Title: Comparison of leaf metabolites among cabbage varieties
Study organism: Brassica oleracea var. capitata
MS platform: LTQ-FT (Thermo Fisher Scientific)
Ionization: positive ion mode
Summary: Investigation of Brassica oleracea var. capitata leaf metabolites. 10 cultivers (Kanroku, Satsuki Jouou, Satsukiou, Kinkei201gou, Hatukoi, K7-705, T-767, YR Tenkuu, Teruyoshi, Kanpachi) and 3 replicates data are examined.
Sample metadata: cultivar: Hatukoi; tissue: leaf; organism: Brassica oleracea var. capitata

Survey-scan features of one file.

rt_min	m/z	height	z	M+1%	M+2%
43.00	724.476	8.0e3	-	-	-
43.04	1293.754	1.4e4	-	-	-
43.04	545.944	1.3e4	-	-	-
43.04	609.237	1.1e4	-	-	-
43.07	621.271	4.2e4	-	-	-
43.07	382.029	2.7e4	-	-	-
43.07	376.021	1.2e4	-	-	-
43.07	659.464	1.2e4	-	-	-
43.07	724.457	1.1e4	-	-	-
43.10	853.564	1.1e4	-	-	-
43.10	726.524	1.0e4	-	-	-
43.10	714.507	8.5e3	-	-	-
43.10	600.507	7.8e3	-	-	-
43.13	573.488	3.8e4	-	-	-
43.13	1219.779	1.2e4	-	-	-
43.13	610.210	8.0e3	-	-	-
43.16	1119.653	1.8e4	-	-	-
43.16	770.571	1.1e4	-	-	-
43.19	711.513	1.3e4	-	-	-
43.19	224.186	9.8e3	-	-	-
43.19	810.340	9.5e3	-	-	-
43.19	1125.599	8.8e3	-	-	-
43.23	727.510	4.0e4	-	-	-
43.23	708.484	1.0e4	-	-	-
43.26	767.486	9.7e3	-	-	-
43.26	235.186	9.4e3	-	-	-
43.29	266.232	3.1e4	-	-	-
43.29	555.175	1.2e4	-	-	-
43.29	1119.768	1.2e4	-	-	-
43.29	612.290	9.0e3	-	-	-
43.29	1120.659	8.8e3	-	-	-
43.32	811.402	2.5e4	-	-	-
43.32	746.505	2.0e4	-	-	-
43.32	253.086	1.9e4	-	-	-
43.32	610.296	1.6e4	-	-	-
43.32	726.323	8.4e3	-	-	-
43.35	710.470	1.1e4	-	-	-
43.35	1142.661	1.0e4	-	-	-
43.35	1125.612	8.6e3	-	-	-
43.35	827.563	8.2e3	-	-	-
43.41	308.000	2.7e4	-	-	-
43.41	1123.717	2.0e4	-	-	-
43.41	612.208	1.4e4	-	-	-
43.41	540.622	7.9e3	-	-	-
43.44	694.452	1.3e4	-	-	-
43.44	641.271	1.3e4	-	-	-
43.44	249.206	1.3e4	-	-	-
43.44	1316.744	1.2e4	-	-	-
43.44	810.939	1.1e4	-	-	-
43.44	608.267	1.0e4	-	-	-
43.44	540.593	9.6e3	-	-	-
43.47	469.354	4.8e4	-	-	-
43.47	852.562	2.2e4	-	-	-
43.47	1495.839	1.8e4	-	-	-
43.47	710.452	1.4e4	-	-	-
43.47	541.614	1.3e4	-	-	-
43.47	745.465	9.9e3	-	-	-
43.47	707.407	7.7e3	-	-	-
43.51	266.232	3.0e4	-	-	-
43.51	669.449	1.2e4	-	-	-
43.54	308.000	2.2e4	-	-	-
43.54	1124.722	1.9e4	-	-	-
43.54	376.021	1.6e4	-	-	-
43.54	688.492	1.4e4	-	-	-
43.54	224.186	1.1e4	-	-	-
43.54	1118.794	9.3e3	-	-	-
43.54	237.187	8.2e3	-	-	-
43.57	379.044	1.5e4	-	-	-
43.60	693.449	2.8e4	-	-	-
43.60	253.086	1.4e4	-	-	-
43.60	556.172	1.2e4	-	-	-
43.60	1095.575	9.7e3	-	-	-
43.63	327.271	1.6e4	-	-	-
43.63	378.049	8.2e3	-	-	-
43.66	712.487	1.5e4	-	-	-
43.66	954.564	9.1e3	-	-	-
43.69	266.232	2.6e4	-	-	-
43.69	377.047	1.2e4	-	-	-
43.69	747.518	1.1e4	-	-	-
43.69	1320.768	1.1e4	-	-	-
43.69	702.213	9.4e3	-	-	-
43.69	702.535	9.0e3	-	-	-
43.69	724.509	8.5e3	-	-	-
43.69	835.491	8.5e3	-	-	-
43.72	253.086	1.4e4	-	-	-
43.72	545.943	1.3e4	-	-	-
43.72	610.297	1.3e4	-	-	-
43.72	849.550	1.1e4	-	-	-
43.75	249.206	1.6e4	-	-	-
43.75	1019.751	1.0e4	-	-	-
43.79	309.997	2.6e4	-	-	-
43.79	685.466	1.3e4	1	68	-
43.79	223.463	9.3e3	-	-	-
43.82	381.035	3.7e4	-	-	-
43.82	493.117	2.5e4	-	-	-
43.82	609.269	2.4e4	-	-	-
43.85	266.232	3.3e4	-	-	-
43.85	709.496	2.0e4	-	-	-
43.85	540.602	1.4e4	-	-	-
43.85	861.550	9.8e3	-	-	-
